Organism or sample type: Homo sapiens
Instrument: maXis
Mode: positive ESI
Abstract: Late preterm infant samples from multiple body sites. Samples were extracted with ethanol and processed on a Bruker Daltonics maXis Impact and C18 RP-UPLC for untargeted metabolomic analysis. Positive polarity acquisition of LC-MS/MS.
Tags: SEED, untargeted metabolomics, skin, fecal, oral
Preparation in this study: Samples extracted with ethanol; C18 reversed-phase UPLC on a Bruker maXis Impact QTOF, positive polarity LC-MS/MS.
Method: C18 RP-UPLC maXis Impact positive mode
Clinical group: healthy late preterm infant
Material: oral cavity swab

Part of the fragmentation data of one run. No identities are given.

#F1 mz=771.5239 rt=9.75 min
# mass;Intensity
771.526;100
505.340;4
117.091;4
87.045;4
337.111;4
157.123;3
417.247;3
115.076;3
563.377;3
679.465;3
389.256;3
387.236;2
737.504;2
99.083;2
81.033;2
175.134;2
200.121;2
447.308;2

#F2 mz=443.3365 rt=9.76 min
# mass;Intensity
443.339;100
389.172;16
441.321;12
259.040;9
179.068;6
315.095;5
333.111;3

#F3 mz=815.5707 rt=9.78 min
# mass;Intensity
815.569;100
447.297;4
505.338;4
563.382;4
621.424;3
389.254;3
117.092;3
186.124;3
679.469;3
737.511;3
157.106;2
175.134;2
157.122;2
233.176;1
215.148;1
795.552;1
564.385;1
313.201;1

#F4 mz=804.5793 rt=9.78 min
# mass;Intensity
117.092;100
447.298;94
505.338;91
175.134;90
389.253;83
563.382;79
157.123;63
679.466;57
621.423;55
233.177;49
737.511;47
186.125;45
795.554;44
157.105;42
802.897;39
115.076;33
680.469;31
313.201;29

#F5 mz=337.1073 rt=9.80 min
# mass;Intensity
337.108;100
335.190;10

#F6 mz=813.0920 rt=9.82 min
# mass;Intensity
505.338;100
447.296;97
175.134;76
621.425;74
679.465;70
563.381;69
117.092;69
186.126;60
737.512;57
389.256;56
157.105;54
233.177;44
795.553;43
157.123;43
99.082;33
115.077;32
215.148;32
506.341;29

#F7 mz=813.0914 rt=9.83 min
# mass;Intensity
447.297;100
505.338;95
117.093;88
563.380;87
679.469;76
621.423;75
389.256;73
175.134;61
737.510;60
186.126;58
157.106;52
233.176;50
115.077;43
795.551;39
157.122;38
99.082;34
448.302;31
506.344;28

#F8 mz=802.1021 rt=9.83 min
# mass;Intensity
447.298;100
117.092;95
563.381;87
505.339;84
175.134;82
389.255;78
621.424;71
679.466;64
115.076;60
737.510;48
800.547;46
233.177;44
186.127;38
99.082;35
157.122;35
331.213;33
157.105;30
795.552;28

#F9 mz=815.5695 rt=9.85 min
# mass;Intensity
815.570;100
447.296;4
505.340;4
563.381;4
621.422;4
389.255;4
117.092;3
175.134;3
737.510;3
679.465;3
186.126;2
157.105;2
795.550;2
157.123;2
99.082;2
331.211;1
233.174;1
622.427;1

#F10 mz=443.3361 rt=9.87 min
# mass;Intensity
443.339;100
441.321;10
333.107;4
259.039;4
389.177;4
371.154;3

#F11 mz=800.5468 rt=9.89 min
# mass;Intensity
800.546;100
117.092;25
115.076;22
175.135;21
447.297;21
505.338;19
563.384;19
621.423;19
389.255;19
679.465;18
233.176;15
157.123;12
795.547;12
99.082;10
737.506;10
87.045;9
157.105;8
796.548;8

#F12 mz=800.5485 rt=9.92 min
# mass;Intensity
800.544;100
117.092;13
563.379;12
389.255;10
505.338;10
795.550;9
175.134;9
679.463;9
115.076;9
447.296;8
737.511;8
233.177;8
99.082;7
157.106;6
87.046;5
621.428;5
186.125;5
331.213;4

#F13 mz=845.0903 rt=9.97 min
# mass;Intensity
845.091;100
843.582;12
621.424;7
505.340;6
186.124;6
563.380;5
737.505;5
447.298;5
117.093;4
389.255;4
175.132;4
679.466;3
233.177;3
680.469;3
157.122;2
157.108;2
795.554;2
215.154;2

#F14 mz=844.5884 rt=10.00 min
# mass;Intensity
844.590;100
621.421;6
447.294;5
389.253;5
505.340;5
679.465;4
175.134;4
117.092;4
563.379;4
737.509;4
186.125;3
795.551;3
157.105;3
564.385;2
331.213;2
215.147;2
233.177;2
390.254;2

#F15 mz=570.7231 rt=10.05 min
# mass;Intensity
570.724;100
174.073;9
203.094;7
447.292;6
232.116;4
249.063;4
262.134;4
175.072;4
307.104;4
209.032;3
99.082;3
365.148;3
247.044;3
563.391;3
337.106;3
313.201;3
539.281;3
505.344;2

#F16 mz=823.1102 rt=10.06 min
# mass;Intensity
175.134;100
117.092;100
108.087;80
115.076;73
157.124;53
233.176;49
87.046;48
137.107;32
99.081;31
425.311;21
166.130;20
367.275;18
176.137;16
309.227;15
215.164;12
291.218;10
97.066;10
483.355;10

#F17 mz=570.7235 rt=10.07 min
# mass;Intensity
570.723;100
174.073;6
249.066;6
203.093;5
232.115;5
175.071;4
389.253;4
423.189;4
563.379;4
233.113;4
447.296;4
365.145;3
204.097;3
247.050;3
261.118;3
209.031;3
307.101;3
155.083;3

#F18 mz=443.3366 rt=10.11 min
# mass;Intensity
443.337;100
441.322;7
389.172;5
333.105;5
259.034;4
315.100;3
179.068;3
351.836;3
159.016;2

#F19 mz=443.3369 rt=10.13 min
# mass;Intensity
443.338;100
179.070;8
315.095;6
441.321;6
333.105;4
389.178;3

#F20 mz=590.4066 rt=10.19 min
# mass;Intensity
590.406;100
232.116;5
175.072;5
174.072;4
249.062;4
389.254;4
447.297;4
203.096;3
563.381;3
505.339;3
251.063;2
564.385;2
204.092;2
438.293;2
209.034;2
261.131;2
409.275;2
587.550;2

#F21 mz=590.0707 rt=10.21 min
# mass;Intensity
590.070;100
232.116;6
505.339;5
203.091;4
174.073;4
447.297;3
117.092;3
563.383;3
247.050;3
409.267;3
249.066;3
389.258;3
380.251;2
307.107;2
155.079;2
204.092;2
371.242;2
423.190;2

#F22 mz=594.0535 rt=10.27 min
# mass;Intensity
590.740;100
591.074;66
590.407;38
591.408;20
249.062;12
365.144;9
563.379;9
174.072;9
247.050;9
232.116;8
307.103;8
203.093;8
209.034;8
505.338;7
175.075;6
305.093;6
447.300;6
539.268;5

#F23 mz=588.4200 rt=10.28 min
# mass;Intensity
232.115;100
174.073;65
505.340;62
563.381;59
203.094;58
389.252;57
558.021;57
249.065;56
447.295;49
175.069;44
247.049;36
365.147;35
117.092;31
506.334;31
261.136;31
204.092;30
155.080;29
307.107;29

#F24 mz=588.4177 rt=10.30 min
# mass;Intensity
174.073;100
558.019;53
409.273;45
389.257;45
232.114;44
203.095;44
563.385;44
249.061;43
447.302;42
331.209;37
204.092;35
505.334;34
117.092;32
261.136;31
371.246;30
290.157;27
423.188;25
175.134;25

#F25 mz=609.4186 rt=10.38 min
# mass;Intensity
609.419;100
232.117;6
155.079;4
389.253;4
467.314;3
438.293;3
563.382;3
505.335;3
447.295;3
307.108;3
503.321;3
249.062;3
365.147;3
174.071;3
525.359;2
438.794;2
204.091;2
496.828;2

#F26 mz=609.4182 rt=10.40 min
# mass;Intensity
609.418;100
447.296;6
563.382;5
389.254;5
505.345;4
174.073;4
203.094;3
467.314;3
232.113;3
175.135;2
209.031;2
525.354;2
155.079;2
233.113;2
249.063;2
117.092;2
597.318;2
380.241;2

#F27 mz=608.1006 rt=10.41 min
# mass;Intensity
505.340;100
447.297;90
389.254;79
563.381;78
232.114;76
174.074;72
117.091;64
467.307;49
203.093;46
155.079;45
380.250;43
409.777;40
175.133;38
438.286;35
496.337;33
331.211;32
249.064;31
564.390;31

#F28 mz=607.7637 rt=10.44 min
# mass;Intensity
447.297;100
389.252;95
505.336;81
438.292;71
203.093;65
174.073;65
409.268;58
155.079;55
563.379;49
232.117;49
467.311;45
117.092;42
175.135;42
204.092;37
249.062;35
175.071;33
261.138;33
331.208;32

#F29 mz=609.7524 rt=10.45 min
# mass;Intensity
609.753;100
505.338;5
447.298;5
389.252;5
563.380;5
174.073;4
117.092;3
232.115;3
467.312;3
249.064;3
203.092;3
409.270;2
438.288;2
313.202;2
209.033;2
233.116;2
331.212;2
307.104;2

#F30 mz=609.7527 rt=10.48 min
# mass;Intensity
609.753;100
505.340;7
447.296;7
389.253;5
563.377;4
174.073;3
117.091;3
203.094;3
233.113;3
409.270;3
232.117;3
438.290;2
331.215;2
496.334;2
249.063;2
175.132;2
380.251;2
365.143;2

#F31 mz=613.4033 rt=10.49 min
# mass;Intensity
610.087;100
610.421;61
609.755;46
610.755;18
174.074;7
307.105;6
249.061;6
365.148;6
505.336;6
563.381;6
203.095;6
209.032;5
232.114;4
609.419;4
305.089;4
481.231;4
447.295;4
423.195;4

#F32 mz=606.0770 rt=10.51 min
# mass;Intensity
447.296;100
117.091;88
389.253;86
505.338;83
174.071;73
438.290;73
563.379;69
232.116;66
380.251;59
155.079;56
467.310;55
371.246;51
351.227;49
467.815;45
331.211;43
203.094;40
175.135;39
233.113;38

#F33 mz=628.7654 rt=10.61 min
# mass;Intensity
628.765;100
621.423;6
447.295;6
389.251;5
505.339;5
563.381;5
467.309;5
409.272;5
203.091;4
117.092;3
438.291;3
174.072;3
115.077;3
496.335;3
155.080;2
380.255;2
313.200;2
204.094;2

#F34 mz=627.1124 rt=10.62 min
# mass;Intensity
624.038;100
625.039;18
505.336;17
621.421;16
496.332;15
389.250;15
563.379;15
438.291;14
409.270;14
447.294;14
380.245;11
232.116;10
175.135;9
623.032;9
467.309;9
409.770;8
438.793;8
117.092;8

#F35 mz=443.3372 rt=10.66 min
# mass;Intensity
443.337;100
441.316;8
389.175;6
179.069;4
333.112;4
315.109;3

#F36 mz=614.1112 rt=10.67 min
# mass;Intensity
108.087;100
117.091;86
175.133;64
115.077;54
157.123;52
87.045;52
447.296;50
505.339;50
137.108;46
233.176;43
99.082;40
166.129;39
389.254;35
563.377;33
331.212;17
291.221;15
448.303;15
79.068;14

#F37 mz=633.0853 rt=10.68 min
# mass;Intensity
629.768;100
629.435;94
630.104;43
174.073;20
621.425;13
307.107;13
630.436;13
629.101;13
249.063;13
563.380;11
365.146;10
232.115;10
175.071;9
505.340;9
247.049;9
447.297;9
539.280;8
261.136;8

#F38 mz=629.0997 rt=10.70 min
# mass;Intensity
629.100;100
447.295;8
563.378;7
621.424;6
505.338;5
389.253;5
438.290;4
467.314;4
409.269;3
174.073;3
117.093;3
232.114;3
313.199;3
203.094;3
175.134;2
622.421;2
380.249;2
496.331;2

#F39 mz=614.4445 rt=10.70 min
# mass;Intensity
117.092;100
108.087;81
175.134;52
157.123;46
137.107;45
505.336;44
447.293;44
166.129;43
115.076;40
389.252;38
233.176;38
99.082;36
87.046;28
563.379;28
195.152;23
429.287;20
371.240;15
331.215;14

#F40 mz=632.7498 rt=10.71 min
# mass;Intensity
629.433;100
629.769;60
629.100;52
630.104;19
621.424;6
563.380;5
628.765;5
630.435;5
174.072;4
307.106;4
597.313;4
249.064;4
365.147;4
481.233;4
505.334;3
203.093;3
251.058;3
423.195;3

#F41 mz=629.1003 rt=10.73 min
# mass;Intensity
629.100;100
505.339;6
447.295;6
563.381;5
389.254;5
621.421;5
117.092;4
409.270;4
438.291;3
496.333;3
380.247;3
467.313;3
174.072;2
175.133;2
313.199;2
203.094;2
622.424;2
331.211;2

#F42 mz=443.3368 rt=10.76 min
# mass;Intensity
443.336;100
179.069;8
389.171;6
315.096;6
441.324;5
333.102;4
259.036;4

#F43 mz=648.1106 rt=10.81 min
# mass;Intensity
648.113;100
337.105;50
621.427;8
389.252;8
505.336;8
447.296;7
338.109;7
409.272;5
563.371;5
438.793;5
506.336;4
117.092;4
467.311;4
409.766;4
445.281;4
380.250;4
438.295;4
371.242;4

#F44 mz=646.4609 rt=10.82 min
# mass;Intensity
337.106;100
447.299;51
563.379;39
117.092;39
621.418;37
389.255;36
467.312;35
505.337;32
438.293;31
261.134;28
387.237;27
409.271;26
203.093;26
175.133;24
445.279;23
496.332;22
380.246;21
467.812;21

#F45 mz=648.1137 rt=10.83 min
# mass;Intensity
648.111;100
337.105;33
447.293;9
389.250;9
563.380;8
338.110;7
621.421;7
505.337;7
438.292;6
117.090;5
232.115;4
467.310;4
331.210;4
380.251;4
409.270;4
157.122;3
174.073;3
467.815;3

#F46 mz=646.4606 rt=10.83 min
# mass;Intensity
337.106;100
447.296;68
505.337;55
117.092;55
621.418;53
563.384;46
438.295;43
380.247;38
467.311;37
174.073;34
409.266;34
496.334;33
389.250;31
115.076;30
438.794;29
496.842;27
467.808;27
313.201;24

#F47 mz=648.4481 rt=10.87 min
# mass;Intensity
648.447;100
337.106;16
447.294;9
505.336;8
563.381;6
621.425;6
389.252;6
409.271;5
438.288;5
496.335;4
467.313;4
117.092;4
380.248;4
186.126;3
525.353;3
232.114;3
313.201;3
622.427;3

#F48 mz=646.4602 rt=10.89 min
# mass;Intensity
447.296;100
505.339;94
389.252;86
621.425;86
563.380;80
409.266;65
467.315;62
438.293;56
117.092;56
380.249;52
337.105;52
175.134;48
496.334;40
186.125;35
371.242;34
157.104;34
313.200;33
331.208;33

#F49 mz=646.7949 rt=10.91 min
# mass;Intensity
447.296;100
505.336;89
621.421;86
563.380;85
117.092;84
389.252;77
409.269;68
467.313;60
525.355;59
496.332;55
175.134;53
380.247;52
438.291;51
337.105;50
313.199;37
233.175;37
409.770;36
331.211;35

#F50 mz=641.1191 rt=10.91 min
# mass;Intensity
447.296;100
505.337;89
409.268;89
438.291;84
389.253;82
117.092;81
467.311;75
496.335;64
563.381;63
175.134;63
621.422;61
380.250;60
115.076;48
371.242;47
313.199;40
525.356;38
438.794;38
467.814;36

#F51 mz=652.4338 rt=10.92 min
# mass;Intensity
649.116;100
648.780;91
337.106;60
649.450;42
648.448;17
649.782;11
338.111;10
621.422;9
174.072;9
249.062;8
203.093;8
447.295;7
563.375;7
232.114;7
505.338;6
307.099;6
247.049;5
648.112;5

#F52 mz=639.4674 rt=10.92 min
# mass;Intensity
447.293;100
409.270;98
438.291;80
389.252;70
117.091;68
505.339;68
563.380;68
496.335;62
467.312;57
175.134;55
380.248;46
313.199;40
621.425;38
496.834;38
409.769;36
525.355;35
233.176;33
438.791;30

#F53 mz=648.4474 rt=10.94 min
# mass;Intensity
648.447;100
447.295;8
505.335;8
337.105;8
621.419;7
389.253;6
438.291;5
563.379;5
467.313;5
496.333;4
409.267;4
380.248;4
117.092;4
438.793;3
175.134;3
174.074;3
351.226;3
622.424;2

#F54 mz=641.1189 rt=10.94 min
# mass;Intensity
447.296;100
389.253;81
505.336;76
117.092;66
438.291;66
409.269;58
563.380;55
380.248;54
467.310;44
175.134;41
621.421;39
438.792;38
233.176;32
496.332;30
186.126;30
157.122;29
351.226;27
371.243;27

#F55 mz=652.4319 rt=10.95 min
# mass;Intensity
649.115;100
648.782;85
337.106;66
649.447;56
649.784;20
648.446;15
174.073;14
307.105;12
621.421;11
232.113;11
203.093;10
338.107;10
365.146;8
505.334;8
249.062;7
261.136;7
175.072;7
423.192;7

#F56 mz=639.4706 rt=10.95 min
# mass;Intensity
447.296;100
467.312;79
389.252;79
409.268;75
438.290;74
505.334;74
380.247;59
175.133;56
117.091;51
313.199;44
496.334;41
563.378;40
233.175;37
621.420;36
409.770;36
525.352;34
467.814;33
351.226;31

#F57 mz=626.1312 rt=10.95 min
# mass;Intensity
623.035;100
624.036;22
622.028;11
541.011;9
540.009;3
559.024;3
117.092;3
478.997;3
477.001;2
477.987;2
622.921;2
175.133;2
87.046;2
542.013;2
456.994;1
351.962;1
99.081;1
394.979;1

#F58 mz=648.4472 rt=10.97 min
# mass;Intensity
648.447;100
447.295;7
337.105;7
389.253;6
621.421;6
505.336;6
563.376;5
438.291;5
409.269;5
117.092;5
467.311;4
380.249;4
622.423;3
496.331;3
175.134;3
467.814;2
351.226;2
438.792;2

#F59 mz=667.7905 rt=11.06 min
# mass;Intensity
667.794;100
505.338;11
563.380;9
467.309;8
447.301;7
409.267;6
438.288;6
621.421;6
380.247;6
445.278;5
387.237;5
389.250;4
467.814;4
554.377;4
117.093;4
175.135;4
438.790;4
351.227;4

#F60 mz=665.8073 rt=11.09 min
# mass;Intensity
621.419;100
505.335;99
563.375;93
117.091;89
438.293;88
447.293;81
389.252;79
233.175;66
380.247;64
409.270;64
467.309;62
175.132;60
186.124;59
409.772;56
371.241;55
115.077;53
496.335;53
525.355;47

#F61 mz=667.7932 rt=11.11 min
# mass;Intensity
667.795;100
447.296;8
409.271;7
438.291;7
117.092;6
505.337;6
621.421;6
467.314;6
389.253;5
563.380;4
496.329;4
175.134;4
554.373;3
438.796;3
409.771;3
351.229;3
525.356;3
157.104;2

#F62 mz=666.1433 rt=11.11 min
# mass;Intensity
389.251;100
447.295;99
505.337;92
563.379;91
621.423;89
380.249;89
438.291;88
467.313;83
117.093;81
409.269;77
496.335;68
438.791;57
175.134;52
351.227;49
186.124;48
313.201;47
525.355;46
371.242;44

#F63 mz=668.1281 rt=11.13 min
# mass;Intensity
668.129;100
447.295;12
496.334;11
438.291;10
621.424;10
505.337;10
563.378;10
409.270;9
389.252;9
117.092;8
467.311;8
380.248;7
175.133;6
313.201;5
371.242;5
409.770;5
351.225;5
622.429;5

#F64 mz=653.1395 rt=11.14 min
# mass;Intensity
337.107;100
338.109;25
117.092;18
108.087;18
175.133;17
137.107;14
233.174;12
505.337;11
447.291;10
115.075;10
166.127;8
157.123;7
339.109;7
87.046;7
621.418;6
563.375;6
81.033;6
429.287;5

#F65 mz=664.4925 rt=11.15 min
# mass;Intensity
447.295;100
389.252;82
438.289;81
563.378;80
505.339;80
621.421;74
496.332;73
409.269;69
467.311;69
117.093;68
175.134;50
380.249;49
467.813;47
438.796;46
409.769;40
351.226;39
186.123;38
157.123;38

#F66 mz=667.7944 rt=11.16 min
# mass;Intensity
667.794;100
447.292;8
389.251;7
563.378;6
438.292;6
505.335;6
621.421;6
409.268;6
467.312;5
117.092;5
380.247;4
175.133;4
496.334;4
525.352;3
313.201;3
371.243;3
622.423;3
438.792;3

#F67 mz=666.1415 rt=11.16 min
# mass;Intensity
447.294;100
505.338;87
621.421;78
563.377;70
409.270;66
467.311;61
117.092;61
389.252;58
438.290;56
175.133;55
380.247;53
496.332;42
525.355;41
438.791;35
233.175;33
351.227;32
467.814;32
313.200;31

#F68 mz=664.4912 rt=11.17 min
# mass;Intensity
447.294;100
117.092;81
438.292;76
467.311;76
563.379;76
389.254;73
621.419;72
505.336;71
175.133;61
409.268;57
380.250;56
496.333;51
186.124;40
157.105;38
525.359;38
313.201;35
351.228;35
467.814;33

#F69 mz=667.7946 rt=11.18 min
# mass;Intensity
667.794;100
447.294;8
505.336;8
621.422;7
438.289;6
563.381;6
389.253;6
380.247;5
409.268;5
467.311;5
496.334;5
117.092;4
438.793;4
525.353;3
371.243;3
175.133;3
313.200;3
467.815;3

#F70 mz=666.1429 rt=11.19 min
# mass;Intensity
447.295;100
505.337;97
563.380;90
409.269;84
389.254;75
380.249;72
438.292;71
621.419;69
467.311;66
117.092;64
496.333;58
186.125;44
438.793;40
351.226;39
233.175;39
313.201;38
525.355;38
409.772;36

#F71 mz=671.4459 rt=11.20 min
# mass;Intensity
668.129;100
667.794;78
668.463;64
668.798;21
667.457;9
669.137;7
174.074;5
621.421;4
505.337;3
232.115;3
261.136;3
563.378;3
307.106;3
249.063;3
365.148;3
209.031;2
203.092;2
481.234;2

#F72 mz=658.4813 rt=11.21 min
# mass;Intensity
447.295;100
467.311;93
389.252;87
438.289;86
409.268;83
505.337;79
117.092;72
496.331;58
175.133;55
563.380;55
621.421;54
525.356;49
438.795;45
380.247;45
313.199;45
467.811;38
409.773;38
496.838;38

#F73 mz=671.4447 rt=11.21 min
# mass;Intensity
668.129;100
667.795;79
668.462;58
668.797;19
667.458;8
669.131;7
249.062;4
232.114;3
563.379;3
621.423;3
505.339;3
481.229;2
209.033;2
307.101;2
365.140;2
174.073;2
539.271;2
447.294;2

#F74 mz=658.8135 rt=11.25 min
# mass;Intensity
447.297;100
438.290;68
389.252;61
409.268;59
467.311;56
117.092;50
380.248;48
621.424;45
505.336;42
496.333;42
233.176;36
175.134;32
496.831;29
351.226;28
525.352;28
157.104;28
563.376;25
438.793;24
